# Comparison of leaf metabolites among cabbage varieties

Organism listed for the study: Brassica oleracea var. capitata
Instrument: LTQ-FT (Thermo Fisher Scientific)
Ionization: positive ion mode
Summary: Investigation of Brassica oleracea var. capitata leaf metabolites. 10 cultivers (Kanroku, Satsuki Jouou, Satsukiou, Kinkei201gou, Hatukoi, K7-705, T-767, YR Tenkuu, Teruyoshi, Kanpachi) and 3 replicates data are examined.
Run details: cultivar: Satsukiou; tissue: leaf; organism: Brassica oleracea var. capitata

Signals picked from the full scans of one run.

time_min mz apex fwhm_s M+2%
44.64 378.018 2.0e4 45 -
44.64 253.086 1.5e4 15 -
44.67 266.232 2.9e4 11 -
44.67 480.157 1.8e4 58 -
44.67 1315.739 1.2e4 9 -
44.67 1125.608 1.0e4 34 -
44.70 709.447 1.8e4 54 -
44.73 309.997 2.3e4 37 -
44.73 556.172 1.6e4 17 -
44.73 728.510 1.1e4 19 -
44.73 235.165 9.6e3 21 -
44.76 188.019 2.8e4 38 -
44.76 405.209 8.8e3 17 -
44.79 711.483 1.9e4 28 -
44.79 826.560 1.4e4 41 -
44.83 623.379 2.2e4 13 -
44.83 658.416 1.9e4 13 -
44.83 599.503 1.6e4 75 -
44.83 377.046 1.4e4 36 -
44.86 117.589 1.3e4 36 -
44.86 235.186 9.7e3 42 -
44.86 117.590 9.4e3 30 -
44.86 707.449 8.7e3 19 -
44.89 687.487 1.6e4 28 -
44.89 379.029 1.3e4 26 -
44.89 716.534 1.2e4 69 -
44.89 1293.755 1.0e4 19 -
44.92 574.491 1.8e4 140 -
44.92 712.488 1.8e4 46 -
44.92 828.576 1.5e4 10 -
44.92 712.468 1.1e4 32 -
44.92 834.476 9.2e3 45 -
44.92 1140.567 9.1e3 13 -
44.95 598.491 1.2e4 19 -
44.99 266.232 3.1e4 23 -
44.99 308.000 2.7e4 19 -
44.99 327.271 2.2e4 39 -
44.99 189.018 1.7e4 56 -
45.02 782.569 1.3e4 43 -
45.05 717.571 4.7e4 66 -
45.05 188.018 2.3e4 33 -
45.08 1142.657 1.2e4 23 -
45.11 309.997 2.0e4 31 -
45.11 685.466 1.1e4 14 -
45.11 1139.697 8.7e3 8 -
45.15 573.487 3.3e4 210 -
45.15 266.232 2.7e4 33 -
45.15 709.496 1.4e4 27 -
45.15 612.208 1.1e4 15 -
45.15 688.491 1.0e4 50 -
45.15 381.028 8.7e3 20 -
45.18 810.939 1.4e4 46 -
45.21 1101.632 1.9e4 16 -
45.21 378.018 1.3e4 21 -
45.21 253.086 1.2e4 60 -
45.21 817.514 1.2e4 66 -
45.21 718.574 1.1e4 51 -
45.21 685.507 1.0e4 98 -
45.21 541.616 9.3e3 21 -
45.24 665.494 2.7e4 58 -
45.24 1124.722 2.0e4 31 -
45.24 389.112 1.1e4 12 -
45.24 223.465 9.5e3 18 -
45.28 380.037 2.1e4 25 -
45.28 726.471 1.0e4 31 -
45.28 613.459 9.7e3 14 -
45.28 338.342 9.2e3 27 -
45.31 811.402 1.7e4 25 -
45.31 1134.745 1.4e4 29 -
45.31 1105.667 1.1e4 61 -
45.31 641.381 8.5e3 37 -
45.34 833.499 1.6e4 8 -
45.34 377.047 1.1e4 25 -
45.34 545.944 1.1e4 45 -
45.34 1120.657 9.6e3 45 -
45.38 664.491 5.4e4 156 -
45.38 1123.718 3.5e4 72 -
45.38 382.029 3.1e4 47 -
45.38 188.019 2.6e4 45 -
45.38 1101.616 1.7e4 157 -
45.38 405.196 1.3e4 39 -
45.38 1139.570 1.1e4 68 -
45.38 304.646 9.9e3 12 -
45.38 710.450 8.7e3 23 -
45.41 304.641 1.8e4 106 -
45.44 381.035 4.2e4 43 -
45.44 727.510 2.9e4 522 -
45.44 697.481 1.8e4 165 -
45.47 117.590 1.2e4 108 -
45.47 834.542 1.1e4 47 -
45.51 309.997 2.3e4 14 -
45.51 784.586 1.8e4 154 -
45.51 551.853 1.5e4 27 -
45.51 540.594 1.1e4 29 -
45.51 223.468 1.1e4 16 -
45.51 600.507 9.9e3 29 -
45.54 117.589 1.5e4 58 -
45.54 631.396 1.1e4 63 -
45.54 559.866 9.2e3 18 -
45.54 596.476 8.8e3 10 -
